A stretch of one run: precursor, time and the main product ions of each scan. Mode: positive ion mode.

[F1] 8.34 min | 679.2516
{"productMz": [184.0748,337.1047,338.1086,339.1092,365.1357,366.1402,367.1400,676.4684], "relInt": [24,450,93,21,999,215,29,36]}

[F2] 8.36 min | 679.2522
{"productMz": [184.0746,337.1040,338.1086,339.1113,365.1357,366.1408,367.1392,676.4808,677.4193,677.4623], "relInt": [29,504,103,24,999,204,21,22,25,31]}

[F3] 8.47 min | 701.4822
{"productMz": [184.0727,309.2748,310.2780,337.1050,338.1089,365.1362,371.2196,698.5458,699.4550,701.4825], "relInt": [348,38,35,31,15,36,13,13,39,999]}

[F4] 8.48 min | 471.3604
{"productMz": [81.0688,93.0692,107.0866,133.0979,137.1323,147.1136,149.1323,161.1326,187.1449,191.1814,423.3137,426.3463,453.3390,469.3251,469.3607,471.3653], "relInt": [37,39,60,67,43,43,50,50,37,47,41,49,48,102,91,999]}

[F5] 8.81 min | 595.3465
{"productMz": [93.0699,121.1034,123.1186,259.0359,264.2674,277.2132,279.2373,437.2160,465.2114,483.2249,493.2830,521.2751,537.2703,539.2836,540.2878,541.2958,592.4130,593.2529,593.3315,593.4164,593.5044,595.3464], "relInt": [5,6,8,7,12,7,7,6,37,11,9,11,14,112,38,5,7,7,64,14,9,999]}

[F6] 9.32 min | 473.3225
{"productMz": [95.0870,105.0342,109.1034,123.1172,147.1162,149.0602,150.0630,245.2260,249.0681,250.0701,263.2392,305.1308,306.1360,307.2642,308.2692,361.1933,362.1968,363.2059,417.2570,418.2615,471.3391,473.3175], "relInt": [40,107,27,22,24,568,62,22,186,31,29,490,78,295,51,999,262,28,177,64,23,39]}

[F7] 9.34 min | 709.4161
{"productMz": [87.0427,99.0821,108.0861,115.0744,117.0909,137.1064,157.1229,166.1285,175.1347,184.0736,185.0771,233.1735,365.1369,366.1393,389.2491,447.2939,563.3755,651.3375,653.3497,707.3998,707.4918,709.4142], "relInt": [68,54,118,62,197,72,80,55,128,999,190,50,557,167,52,45,38,111,105,727,54,998]}

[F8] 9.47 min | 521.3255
{"productMz": [161.0987,429.3573,518.3861,519.3372,519.4038,521.3256], "relInt": [30,23,37,26,74,999]}

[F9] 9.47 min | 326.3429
{"productMz": [109.0993,116.9725,118.9688,139.9884,159.1198,210.8849,220.8696,233.9008,238.8779,256.8918,261.8925,284.2953,326.3423], "relInt": [35,106,60,57,43,41,31,63,52,53,54,48,999]}

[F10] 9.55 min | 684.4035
{"productMz": [247.0889,252.2733,275.0812,276.0874,338.1120,355.0757,365.1425,366.1397,367.1427,404.1616,405.1639,406.1698,510.2833,525.3141,535.3046,553.3070,554.3116,555.3098,638.4016,681.5356,682.5115,684.4016], "relInt": [68,23,107,34,90,30,39,69,50,999,318,24,41,46,24,637,211,36,24,56,31,736]}

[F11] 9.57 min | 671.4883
{"productMz": [175.1483,335.2202,336.2220,337.2761,341.3050,389.2310,391.2503,392.2463,424.3660,531.3698,668.4622,668.5395,669.4045,669.4720,671.4884], "relInt": [11,66,34,29,13,15,59,14,26,16,37,11,13,67,999]}

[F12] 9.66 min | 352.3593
{"productMz": [83.0503,100.0754,184.0753,350.3430,352.3582], "relInt": [187,69,50,293,999]}

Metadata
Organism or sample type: Homo sapiens
Mass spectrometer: maXis
Preparation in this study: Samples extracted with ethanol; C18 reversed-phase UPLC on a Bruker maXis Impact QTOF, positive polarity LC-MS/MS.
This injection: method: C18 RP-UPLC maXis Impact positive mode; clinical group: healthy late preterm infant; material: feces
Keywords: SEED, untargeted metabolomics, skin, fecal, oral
